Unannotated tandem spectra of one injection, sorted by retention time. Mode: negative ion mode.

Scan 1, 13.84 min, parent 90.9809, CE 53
peak_list = [(54.482,65.7),(56.155,65.8),(66.849,100.0),(73.659,83.5),(75.987,75.4)]

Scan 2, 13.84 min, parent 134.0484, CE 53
peak_list = [(78.075,13.2),(83.984,13.7),(107.038,36.4),(116.009,14.6),(134.049,100.0)]

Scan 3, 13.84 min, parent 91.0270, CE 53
peak_list = [(56.620,75.6),(61.246,81.6),(68.284,100.0)]

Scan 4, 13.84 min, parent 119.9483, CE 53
peak_list = [(61.988,100.0),(65.405,9.7),(91.993,18.5),(110.617,10.6)]

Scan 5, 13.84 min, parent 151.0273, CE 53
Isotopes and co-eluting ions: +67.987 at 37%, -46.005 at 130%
peak_list = [(54.051,51.9),(91.990,100.0),(151.027,72.9)]

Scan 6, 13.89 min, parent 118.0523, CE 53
peak_list = [(55.424,30.0),(55.473,27.4),(58.607,27.3),(72.010,52.0),(74.025,100.0),(118.053,40.3)]

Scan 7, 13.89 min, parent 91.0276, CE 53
peak_list = [(51.050,82.5),(51.657,90.8),(58.953,100.0),(63.473,98.1)]

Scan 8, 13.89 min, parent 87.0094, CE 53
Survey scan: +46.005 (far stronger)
peak_list = [(57.047,52.4),(78.181,61.1),(87.009,100.0)]

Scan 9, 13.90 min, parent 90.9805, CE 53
peak_list = [(68.381,87.4),(75.635,88.4),(81.512,100.0)]

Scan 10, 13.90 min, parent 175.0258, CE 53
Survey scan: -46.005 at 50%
peak_list = [(51.955,55.4),(78.959,93.2),(87.010,100.0),(91.989,62.7),(146.963,58.0)]

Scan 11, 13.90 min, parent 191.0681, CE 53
peak_list = [(58.918,26.2),(58.959,77.3),(74.025,39.6),(87.926,100.0),(91.990,42.8),(91.995,31.6),(102.950,75.0),(107.018,29.5),(107.888,32.0),(137.023,34.6)]

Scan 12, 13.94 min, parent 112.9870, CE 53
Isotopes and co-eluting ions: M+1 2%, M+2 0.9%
peak_list = [(68.924,1.1),(68.996,100.0),(112.987,3.5)]

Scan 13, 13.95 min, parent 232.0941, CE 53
peak_list = [(73.041,29.0),(84.940,12.2),(91.990,30.9),(99.927,100.0),(157.016,12.5),(201.920,12.8)]

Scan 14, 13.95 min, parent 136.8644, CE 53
peak_list = [(51.704,19.7),(63.732,20.5),(73.486,28.2),(93.036,32.1),(97.162,25.5),(100.521,24.6),(118.137,24.9),(136.864,100.0)]

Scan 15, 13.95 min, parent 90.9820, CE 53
peak_list = [(56.402,87.7),(56.478,76.3),(62.188,92.0),(76.212,100.0)]

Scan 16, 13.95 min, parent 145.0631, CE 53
peak_list = [(56.061,81.4),(65.065,79.8),(86.728,100.0)]

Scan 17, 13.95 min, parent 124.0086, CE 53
peak_list = [(83.875,84.0),(91.992,100.0),(93.011,84.5),(100.049,83.9)]

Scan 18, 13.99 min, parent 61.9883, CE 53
peak_list = [(61.988,100.0)]

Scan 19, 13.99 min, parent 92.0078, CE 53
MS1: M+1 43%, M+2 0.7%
peak_list = [(51.257,63.9),(60.734,71.8),(63.246,68.4),(66.550,68.4),(88.529,100.0)]

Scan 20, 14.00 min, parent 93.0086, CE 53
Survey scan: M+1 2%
peak_list = [(82.926,58.8),(90.604,66.8),(93.010,100.0)]

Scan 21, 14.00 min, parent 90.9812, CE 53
peak_list = [(51.323,87.4),(66.546,100.0),(68.798,96.9),(74.994,98.6),(76.878,91.1)]

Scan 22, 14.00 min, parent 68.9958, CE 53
peak_list = [(54.375,100.0),(66.587,92.3)]

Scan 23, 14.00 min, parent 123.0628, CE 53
peak_list = [(54.228,37.0),(54.323,34.6),(65.671,44.6),(77.029,100.0),(86.307,39.7),(95.891,40.2),(101.225,42.8),(107.569,45.8)]

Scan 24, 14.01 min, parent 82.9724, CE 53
peak_list = [(50.025,88.5),(69.596,81.6),(71.181,82.7),(74.333,100.0),(76.423,90.7)]

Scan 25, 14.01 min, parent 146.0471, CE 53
peak_list = [(61.988,100.0),(77.882,50.7),(91.990,80.8),(95.057,49.4),(103.071,53.5)]

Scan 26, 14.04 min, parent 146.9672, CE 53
peak_list = [(61.988,100.0)]

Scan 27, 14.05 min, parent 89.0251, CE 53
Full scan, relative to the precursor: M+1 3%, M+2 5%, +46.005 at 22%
peak_list = [(88.247,2.4),(89.025,100.0)]

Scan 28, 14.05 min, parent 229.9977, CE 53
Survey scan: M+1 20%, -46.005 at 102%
peak_list = [(68.996,100.0),(69.999,39.2),(90.107,7.9),(100.973,6.6),(112.987,8.4),(113.990,16.8),(131.982,7.7),(183.993,9.1)]

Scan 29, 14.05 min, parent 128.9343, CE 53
peak_list = [(50.257,13.0),(57.241,14.4),(74.647,17.5),(75.862,16.5),(79.942,17.5),(84.944,100.0),(85.501,15.0),(86.725,18.2),(91.992,25.9),(102.578,16.6)]

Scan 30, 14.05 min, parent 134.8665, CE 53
peak_list = [(65.015,38.5),(66.010,15.2),(75.009,11.2),(75.972,7.9),(89.025,30.6),(91.990,19.3),(92.026,100.0),(134.867,74.3)]

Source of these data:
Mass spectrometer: Thermo Q Exactive Orbitrap
Sample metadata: run type: pooled QC; material: Duodenum; treatment group: Quality Control; chromatography: HILIC; Merck SeQuant ZIC-HILIC (150 x 2.1 mm, 5 µm)
Study: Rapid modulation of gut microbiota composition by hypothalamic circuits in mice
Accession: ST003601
